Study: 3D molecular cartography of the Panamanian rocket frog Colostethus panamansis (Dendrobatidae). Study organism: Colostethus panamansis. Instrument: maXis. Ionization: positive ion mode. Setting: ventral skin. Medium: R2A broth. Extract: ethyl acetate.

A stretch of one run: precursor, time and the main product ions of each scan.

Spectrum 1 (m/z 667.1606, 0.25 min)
strong (>30%): 622.090
medium (5-30%): 152.071 213.040 347.061 381.044 540.054 623.089
weak (<5%): 153.049 472.415 480.984

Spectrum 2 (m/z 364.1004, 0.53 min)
strong (>30%): 152.070
medium (5-30%): 97.037 135.046 153.053 153.074 271.032
weak (<5%): 151.064 213.004 266.949 290.934

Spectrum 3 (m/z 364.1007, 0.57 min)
strong (>30%): 152.072
medium (5-30%): 98.995 153.055 153.078 160.932 202.977 214.989 255.896 299.036 312.982

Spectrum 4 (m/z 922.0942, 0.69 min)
strong (>30%): 922.088
medium (5-30%): 194.965 208.089 486.050 493.292 561.496 658.072 677.768 726.429

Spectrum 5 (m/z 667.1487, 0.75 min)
strong (>30%): 622.090
medium (5-30%): 213.043 540.051 623.091
weak (<5%): 152.067 249.069 582.100

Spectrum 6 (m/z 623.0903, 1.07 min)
strong (>30%): 478.034 540.056 623.089
medium (5-30%): 331.987 394.007 414.015 416.011 456.029 476.037 558.070

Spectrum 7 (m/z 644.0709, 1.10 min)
strong (>30%): 644.074
medium (5-30%): 106.960 122.935 190.927 207.067 226.975 242.947 378.925 641.343 642.341

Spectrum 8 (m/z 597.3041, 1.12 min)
strong (>30%): 122.935 242.947 258.923 435.233 477.251 597.303
medium (5-30%): 174.953 190.928 226.974 315.180

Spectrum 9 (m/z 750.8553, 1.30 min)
strong (>30%): 122.935 190.929 242.946 258.923 274.898
medium (5-30%): 124.934 206.905 260.921 276.898 394.912

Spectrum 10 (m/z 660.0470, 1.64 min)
strong (>30%): 189.104 587.285 605.294 623.305 641.320
medium (5-30%): 274.154 604.295 606.290 622.311 642.319

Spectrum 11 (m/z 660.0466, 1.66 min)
strong (>30%): 587.286 605.291 623.307 625.303 641.319
medium (5-30%): 604.298 622.302 640.326 642.307 643.305

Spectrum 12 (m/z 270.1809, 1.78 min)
strong (>30%): 183.129 210.142 211.127
medium (5-30%): 98.069 110.079 141.081 164.134 165.115 212.129 270.179

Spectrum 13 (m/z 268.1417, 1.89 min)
strong (>30%): 210.143 211.126
medium (5-30%): 141.081 156.090 164.129 165.115 183.128 185.114 212.132 253.149

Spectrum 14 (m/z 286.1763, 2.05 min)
strong (>30%): 181.113 209.113 227.122 286.178
medium (5-30%): 139.061 182.116 199.125 208.125 210.114 269.151

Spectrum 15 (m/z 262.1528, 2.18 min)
strong (>30%): 161.083 198.130 216.144
medium (5-30%): 114.099 126.104 130.059 143.071 154.104 199.130 244.141

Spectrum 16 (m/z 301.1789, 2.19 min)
strong (>30%): 127.098 155.093
medium (5-30%): 128.102 130.062 141.115 147.090 198.140 226.135 244.151 285.146

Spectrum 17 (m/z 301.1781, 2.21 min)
strong (>30%): 127.097 141.115 155.095
medium (5-30%): 128.096 156.095 169.114 181.117 226.136 244.148 285.158

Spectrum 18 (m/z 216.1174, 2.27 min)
strong (>30%): 113.080 140.094 186.105 216.115
medium (5-30%): 98.987 126.066 141.099 187.106 188.142 198.109

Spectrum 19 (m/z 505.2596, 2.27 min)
strong (>30%): 112.059 189.104 205.116 233.114 235.130 253.139 421.211
medium (5-30%): 263.128 286.171 422.214

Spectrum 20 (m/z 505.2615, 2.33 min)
strong (>30%): 205.116 235.129 253.142 421.213
medium (5-30%): 138.068 155.093 233.111 254.147 286.169 451.225

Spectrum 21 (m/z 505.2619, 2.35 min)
strong (>30%): 205.117 233.113 235.127 253.143 286.165 421.210
medium (5-30%): 112.060 174.090 189.103 206.118

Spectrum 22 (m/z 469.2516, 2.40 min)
strong (>30%): 157.146 216.142 223.162 385.196 397.200 433.256 451.272
medium (5-30%): 176.123 198.129 313.203

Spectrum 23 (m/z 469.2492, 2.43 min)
strong (>30%): 216.142 223.164 243.155 385.198 433.258 451.270
medium (5-30%): 157.151 176.122 415.242 434.258

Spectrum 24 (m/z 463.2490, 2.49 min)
strong (>30%): 205.114 230.136 233.113 235.131 253.141 379.197
medium (5-30%): 155.094 206.115 226.137 254.134

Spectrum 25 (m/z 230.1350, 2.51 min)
strong (>30%): 141.079 165.082 182.108 196.080 200.123 212.128 230.136
medium (5-30%): 142.083 167.095 211.090

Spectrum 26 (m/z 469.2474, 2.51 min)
strong (>30%): 176.121 216.141 235.141 385.197 415.211
medium (5-30%): 164.123 217.147 225.141 228.143 353.204

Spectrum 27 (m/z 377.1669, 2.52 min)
strong (>30%): 102.065 133.074 182.063 217.102 227.088 375.204
medium (5-30%): 154.063 199.089 209.073 245.094

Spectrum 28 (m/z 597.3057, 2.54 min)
strong (>30%): 230.138 387.190 399.197 417.205 418.210 429.202 447.217 477.230 507.248 513.255

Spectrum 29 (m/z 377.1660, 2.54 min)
strong (>30%): 102.063 182.061 217.102 227.088
medium (5-30%): 133.074 154.064 171.091 181.076 244.113 245.102

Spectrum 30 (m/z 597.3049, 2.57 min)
strong (>30%): 218.134 290.166 387.193 417.203 429.211 447.214 459.216 477.231 507.244 513.260

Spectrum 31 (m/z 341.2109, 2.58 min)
strong (>30%): 147.091 244.150
medium (5-30%): 95.069 98.067 130.057 141.075 148.092 169.078 227.121 245.157

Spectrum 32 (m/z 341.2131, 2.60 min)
strong (>30%): 147.091 244.153
medium (5-30%): 113.080 115.091 127.095 158.107 189.100 227.120 245.156 326.176

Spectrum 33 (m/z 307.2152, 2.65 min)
strong (>30%): 112.061
medium (5-30%): 149.084 157.148 164.122 176.125 191.099 209.111 223.164 227.126 305.163

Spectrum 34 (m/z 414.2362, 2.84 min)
strong (>30%): 211.127 414.240
medium (5-30%): 102.068 130.099 164.104 183.128 186.090 212.128 396.232 397.219

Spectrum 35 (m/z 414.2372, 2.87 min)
strong (>30%): 211.128 414.234
medium (5-30%): 116.081 141.076 142.098 183.127 205.127 232.131 270.186 396.222

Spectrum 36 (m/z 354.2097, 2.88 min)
strong (>30%): 165.115 211.129 354.212
medium (5-30%): 110.079 158.112 175.133 183.133 202.146 300.170 337.189

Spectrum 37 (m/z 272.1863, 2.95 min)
strong (>30%): 211.126
medium (5-30%): 110.079 141.079 165.116 170.156 183.134 210.146 212.131 213.145 270.177

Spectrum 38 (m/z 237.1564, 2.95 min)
strong (>30%): 110.081 237.157
medium (5-30%): 132.913 139.096 156.089 164.135 165.131 166.074 220.127 235.155

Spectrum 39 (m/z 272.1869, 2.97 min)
strong (>30%): 165.118 169.148 211.127
medium (5-30%): 110.081 141.077 144.095 183.131 210.141 212.127 270.180

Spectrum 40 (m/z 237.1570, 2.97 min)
strong (>30%): 110.081 237.156
medium (5-30%): 95.068 111.082 139.103 164.133 165.136 176.134 209.161 219.148

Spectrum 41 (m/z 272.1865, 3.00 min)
strong (>30%): 169.149 211.128 212.131
medium (5-30%): 120.090 141.081 144.077 165.117 170.158 175.120 183.127

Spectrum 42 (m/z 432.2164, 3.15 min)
strong (>30%): 189.103
medium (5-30%): 112.061 130.053 145.076 173.072 190.109 198.103 203.121 304.194 322.195

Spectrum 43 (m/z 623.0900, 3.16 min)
strong (>30%): 478.034 540.056 558.069 623.091
medium (5-30%): 331.985 394.007 414.015 456.030 476.037 541.059

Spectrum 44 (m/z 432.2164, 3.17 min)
strong (>30%): 173.073 189.104
medium (5-30%): 102.086 110.082 112.063 145.074 190.104 231.118 369.217 387.231

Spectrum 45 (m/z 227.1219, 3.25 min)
strong (>30%): 125.082 154.089 209.150
medium (5-30%): 114.076 141.082 181.148 182.109 184.125 202.988 210.153

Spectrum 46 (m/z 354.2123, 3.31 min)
strong (>30%): 211.126 354.212
medium (5-30%): 165.118 171.105 180.092 183.127 210.141 212.129 225.144 324.197

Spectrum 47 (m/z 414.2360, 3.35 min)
strong (>30%): 155.097 171.090 244.152 301.177
medium (5-30%): 143.095 189.107 211.128 226.138 227.127 414.232

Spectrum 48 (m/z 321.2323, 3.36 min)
strong (>30%): 112.061 237.181
medium (5-30%): 113.090 140.121 142.135 150.107 164.125 165.017 176.121 285.202

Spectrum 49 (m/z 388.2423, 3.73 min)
strong (>30%): 179.134 207.132 209.147 304.194
medium (5-30%): 125.081 147.088 208.132 210.161 305.197 316.193

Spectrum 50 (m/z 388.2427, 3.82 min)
strong (>30%): 179.134 207.131 209.147 304.193
medium (5-30%): 180.134 208.133 226.177 305.195 316.198 334.207

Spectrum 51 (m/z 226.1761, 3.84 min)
strong (>30%): 125.082 154.087 209.148 210.152
medium (5-30%): 126.085 153.078 179.067 181.152 184.970 202.984

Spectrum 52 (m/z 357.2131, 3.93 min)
strong (>30%): 187.125
medium (5-30%): 127.096 143.098 164.000 171.092 181.114 211.128 244.152 286.174 287.178

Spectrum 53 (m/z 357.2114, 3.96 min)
strong (>30%): 171.089 187.126 244.153
medium (5-30%): 127.097 143.097 155.096 164.093 225.149 226.140 286.181

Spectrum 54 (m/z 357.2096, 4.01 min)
strong (>30%): 187.123 244.151
medium (5-30%): 127.095 143.092 155.094 171.097 188.127 226.143 227.123 357.208

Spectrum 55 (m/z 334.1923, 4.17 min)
strong (>30%): 114.101 159.128
medium (5-30%): 137.076 142.074 142.096 160.143 190.981 254.971 256.959 270.954

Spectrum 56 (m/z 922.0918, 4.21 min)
strong (>30%): 922.099
medium (5-30%): 332.914 350.926 368.939 416.901 430.900 448.914
weak (<5%): 333.171 528.299 651.389

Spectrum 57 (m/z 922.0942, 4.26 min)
strong (>30%): 430.900 922.095
medium (5-30%): 234.936 270.956 332.928 350.923 448.918 528.886 577.335 725.391

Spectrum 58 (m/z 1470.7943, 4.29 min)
strong (>30%): 196.979 294.966 392.951 490.937 588.925 686.910
medium (5-30%): 113.044 784.894 882.882 980.869

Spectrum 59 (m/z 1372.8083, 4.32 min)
strong (>30%): 196.977 294.965 392.951 490.937 588.919
medium (5-30%): 590.931 686.905 784.893 834.618 980.849

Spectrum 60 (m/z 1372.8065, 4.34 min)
strong (>30%): 196.979 294.965 392.952 490.937 588.920
medium (5-30%): 296.963 686.909 784.894
weak (<5%): 882.866

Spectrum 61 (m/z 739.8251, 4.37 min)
strong (>30%): 365.895 445.868
medium (5-30%): 347.887 348.888 363.896
weak (<5%): 443.879 447.883

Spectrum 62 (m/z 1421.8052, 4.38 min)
strong (>30%): 196.979 294.965 392.952 490.939 588.929
medium (5-30%): 98.997 543.847 686.912 784.903 882.872

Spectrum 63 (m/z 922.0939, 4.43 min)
strong (>30%): 430.905 922.100
medium (5-30%): 136.954 234.933 332.916 350.932 448.912 528.889
weak (<5%): 334.202 373.960

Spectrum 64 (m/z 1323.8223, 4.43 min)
strong (>30%): 196.980 294.968 392.955 490.944 588.932
medium (5-30%): 441.058 636.726 686.904 688.903 784.925

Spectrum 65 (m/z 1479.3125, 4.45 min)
strong (>30%): 196.979 294.963 392.949 490.935
medium (5-30%): 414.926 588.931 686.911 703.934 801.917 899.913

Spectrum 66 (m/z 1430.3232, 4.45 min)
strong (>30%): 196.979 294.965 392.949
medium (5-30%): 490.946 507.968 512.916 588.938 686.897 710.864 882.903

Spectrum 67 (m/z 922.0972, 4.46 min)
strong (>30%): 430.900 922.094
medium (5-30%): 98.995 136.953 234.939 332.920 350.926 448.918 647.108
weak (<5%): 323.195

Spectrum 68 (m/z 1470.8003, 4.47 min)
strong (>30%): 196.979 294.965 392.953 490.936 588.923 686.911
medium (5-30%): 98.993 784.897 882.878 980.869

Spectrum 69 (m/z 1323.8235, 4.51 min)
strong (>30%): 196.979 294.964 392.949 490.938
medium (5-30%): 283.090 588.918 641.839 686.907 784.896 958.057

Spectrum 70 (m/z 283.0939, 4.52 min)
strong (>30%): 111.101 185.111
medium (5-30%): 95.041 98.991 136.104 139.101 187.011 205.147 236.129 256.980

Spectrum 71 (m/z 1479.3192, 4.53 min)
strong (>30%): 196.979 294.965 392.953
medium (5-30%): 98.993 414.934 490.936 507.967 588.930 686.904 899.921

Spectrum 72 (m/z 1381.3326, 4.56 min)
strong (>30%): 196.979 294.966 392.953
medium (5-30%): 414.933 490.946 507.966 588.920 610.908 686.900 703.934

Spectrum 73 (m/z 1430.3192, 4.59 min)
strong (>30%): 196.977 294.966 392.955 490.935
medium (5-30%): 116.018 409.972 588.911 605.967 648.895 899.898

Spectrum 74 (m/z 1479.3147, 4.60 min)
strong (>30%): 196.977 294.965 392.953 490.937 588.920
medium (5-30%): 283.092 414.935 599.038 686.912 899.900

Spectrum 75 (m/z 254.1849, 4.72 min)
strong (>30%): 167.133 194.146 195.130
medium (5-30%): 98.069 125.081 166.152 196.133 220.129 254.185
weak (<5%): 146.074

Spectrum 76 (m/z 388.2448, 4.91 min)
strong (>30%): 179.134 207.131 209.148 238.176 304.195
medium (5-30%): 125.085 210.152 239.184 305.193 334.207

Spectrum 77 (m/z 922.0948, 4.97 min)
strong (>30%): 430.902 922.100
medium (5-30%): 350.927 368.941 416.896 528.888
weak (<5%): 347.877 435.271 436.871 531.798

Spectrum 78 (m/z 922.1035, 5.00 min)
strong (>30%): 430.898 922.093
medium (5-30%): 350.926
weak (<5%): 318.948 332.922 429.676 433.933 436.924 790.040 823.412

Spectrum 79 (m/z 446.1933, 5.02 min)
strong (>30%): 152.070 194.085 267.910 285.923 314.140
medium (5-30%): 176.071 249.897 270.954 278.113 296.127

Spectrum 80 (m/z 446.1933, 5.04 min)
strong (>30%): 152.070 194.086 285.921 314.139
medium (5-30%): 176.073 218.086 260.098 267.914 278.114 296.125

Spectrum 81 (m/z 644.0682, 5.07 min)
strong (>30%): 347.879 365.894
medium (5-30%): 267.905 270.923 285.923 348.885 350.886 366.090 445.862 644.075

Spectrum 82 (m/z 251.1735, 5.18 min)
strong (>30%): 110.082 251.172
medium (5-30%): 95.070 107.068 166.079 178.151 190.986 223.175 224.183 234.146

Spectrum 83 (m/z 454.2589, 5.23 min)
strong (>30%): 245.151 273.149 370.208
medium (5-30%): 136.089 246.156 275.167 286.161 371.218 382.212 400.220

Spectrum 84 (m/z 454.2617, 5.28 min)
strong (>30%): 245.153 273.149 275.170 370.210
medium (5-30%): 136.085 189.107 246.158 371.205 400.221 436.241

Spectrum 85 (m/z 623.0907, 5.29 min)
strong (>30%): 478.034 540.057 558.070 623.090
medium (5-30%): 331.984 394.007 414.017 416.011 456.029 476.037

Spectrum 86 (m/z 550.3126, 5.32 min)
strong (>30%): 209.147 304.196 514.285 532.306
medium (5-30%): 179.136 334.204 496.267 497.279 533.306 550.320

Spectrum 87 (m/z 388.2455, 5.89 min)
strong (>30%): 179.132 209.146 238.177 304.194 306.207 334.202
medium (5-30%): 181.154 207.131 211.165 226.174

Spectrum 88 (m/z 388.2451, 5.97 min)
strong (>30%): 179.135 209.147 238.176 304.193
medium (5-30%): 181.148 207.132 239.183 306.209 334.208 388.245

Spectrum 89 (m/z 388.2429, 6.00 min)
strong (>30%): 179.134 207.132 209.146 238.178 304.196
medium (5-30%): 125.080 181.150 211.166 239.180 306.207

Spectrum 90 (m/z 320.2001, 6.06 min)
strong (>30%): 233.148 261.149
medium (5-30%): 107.059 172.110 216.124 217.131 234.147 247.133 262.149 320.203

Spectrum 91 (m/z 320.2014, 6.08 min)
strong (>30%): 233.148 261.146
medium (5-30%): 98.068 136.089 146.074 216.126 232.170 262.150 278.172 320.203

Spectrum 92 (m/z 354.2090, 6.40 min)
strong (>30%): 136.084 211.128
medium (5-30%): 110.086 193.113 211.175 217.137 263.100 299.162 308.147 354.213

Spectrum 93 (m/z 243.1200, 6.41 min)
strong (>30%): 197.109
medium (5-30%): 132.084 136.949 148.062 169.185 184.129 198.112 208.994 225.106 237.108

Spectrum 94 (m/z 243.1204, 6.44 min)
strong (>30%): 197.109
medium (5-30%): 138.042 141.081 152.071 153.081 169.112 198.113 225.107 226.119 227.055

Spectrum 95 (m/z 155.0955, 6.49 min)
strong (>30%): 127.099 155.096
medium (5-30%): 99.100 110.067 112.085 128.105 130.074 138.062 142.999 153.077

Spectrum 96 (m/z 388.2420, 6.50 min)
strong (>30%): 179.132 181.150 207.132 209.147 238.181 304.192 306.207
medium (5-30%): 127.098 211.161 305.200

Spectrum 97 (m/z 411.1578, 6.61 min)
strong (>30%): 257.068 275.078
medium (5-30%): 136.091 150.104 151.108 230.046 239.058 247.083 255.038 276.084

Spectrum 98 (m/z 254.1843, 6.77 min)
strong (>30%): 155.095 195.129
medium (5-30%): 125.081 156.095 162.069 167.135 194.148 196.137 211.134 254.185

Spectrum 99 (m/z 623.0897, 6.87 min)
strong (>30%): 478.034 540.055 558.068 623.088
medium (5-30%): 331.985 394.007 414.015 416.010 456.029 476.038

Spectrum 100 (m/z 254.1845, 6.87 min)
strong (>30%): 195.131
medium (5-30%): 98.070 125.085 167.135 194.147 196.135 254.185
weak (<5%): 155.097

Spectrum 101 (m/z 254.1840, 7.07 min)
strong (>30%): 136.072 195.130
medium (5-30%): 125.082 137.077 167.133 194.146 196.134 254.185
weak (<5%): 137.057

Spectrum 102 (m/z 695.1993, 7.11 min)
strong (>30%): 136.072 348.103 622.084 623.089
medium (5-30%): 97.039 137.079 307.146 373.980 457.058 540.058

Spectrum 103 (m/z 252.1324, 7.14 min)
strong (>30%): 136.074 195.130
medium (5-30%): 137.076 167.132
weak (<5%): 125.083 194.146

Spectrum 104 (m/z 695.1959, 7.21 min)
strong (>30%): 136.075 348.103 622.095
medium (5-30%): 307.845 349.103 512.481 513.277 517.250 575.546 623.092

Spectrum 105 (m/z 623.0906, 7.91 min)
strong (>30%): 478.034 540.057 623.089
medium (5-30%): 331.986 394.007 414.014 416.010 456.029 476.037 558.067

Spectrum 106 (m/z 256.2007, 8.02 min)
strong (>30%): 169.149 197.145 198.148
medium (5-30%): 98.066 99.097 108.076 124.122 127.094 152.122 201.944

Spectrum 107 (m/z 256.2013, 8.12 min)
strong (>30%): 169.149 197.147
medium (5-30%): 98.068 110.081 124.122 127.098 152.120 155.095 198.150 256.202

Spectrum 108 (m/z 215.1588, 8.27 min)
strong (>30%): 125.083
medium (5-30%): 97.085 126.082 139.131 153.079 174.115 195.097
weak (<5%): 99.110 173.128 196.093

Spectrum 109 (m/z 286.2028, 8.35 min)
strong (>30%): 127.097 152.070 183.164
medium (5-30%): 110.077 156.090 175.131 189.140 217.124 229.179 269.172

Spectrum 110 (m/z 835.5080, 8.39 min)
strong (>30%): 511.298 835.509
medium (5-30%): 155.094 244.152 286.168 414.236 422.278 512.303 568.328 569.323

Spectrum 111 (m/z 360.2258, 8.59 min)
strong (>30%): 263.165
medium (5-30%): 120.091 152.070 153.116 158.112 217.157 229.176 264.166 360.228
weak (<5%): 201.130

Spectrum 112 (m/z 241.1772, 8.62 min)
strong (>30%): 197.147
medium (5-30%): 109.087 141.079 151.138 155.096 195.161 198.150 225.143 241.177
weak (<5%): 129.078

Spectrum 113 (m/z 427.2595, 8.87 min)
strong (>30%): 120.091 215.157 232.139 263.162 305.178 389.207
medium (5-30%): 112.086 197.148 229.124 425.237

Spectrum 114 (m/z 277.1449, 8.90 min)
strong (>30%): 120.092
medium (5-30%): 103.062 121.095 185.125 231.135

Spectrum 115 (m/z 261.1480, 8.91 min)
strong (>30%): 120.091 170.084
medium (5-30%): 103.065 121.097 136.088 160.126 170.110 187.140 215.137 261.148

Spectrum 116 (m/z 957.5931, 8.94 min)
strong (>30%): 314.201
medium (5-30%): 226.140 315.204 434.244 436.297 524.357 531.308 616.404 644.400 645.405

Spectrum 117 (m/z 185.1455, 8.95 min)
strong (>30%): 112.122 114.101 140.122
medium (5-30%): 96.075 98.071 110.104 113.042 113.127 128.067 141.125

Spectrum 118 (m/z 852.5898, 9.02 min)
strong (>30%): 852.586
medium (5-30%): 136.076 348.103 850.578
weak (<5%): 152.070 169.108 187.088 211.168 229.177 850.451
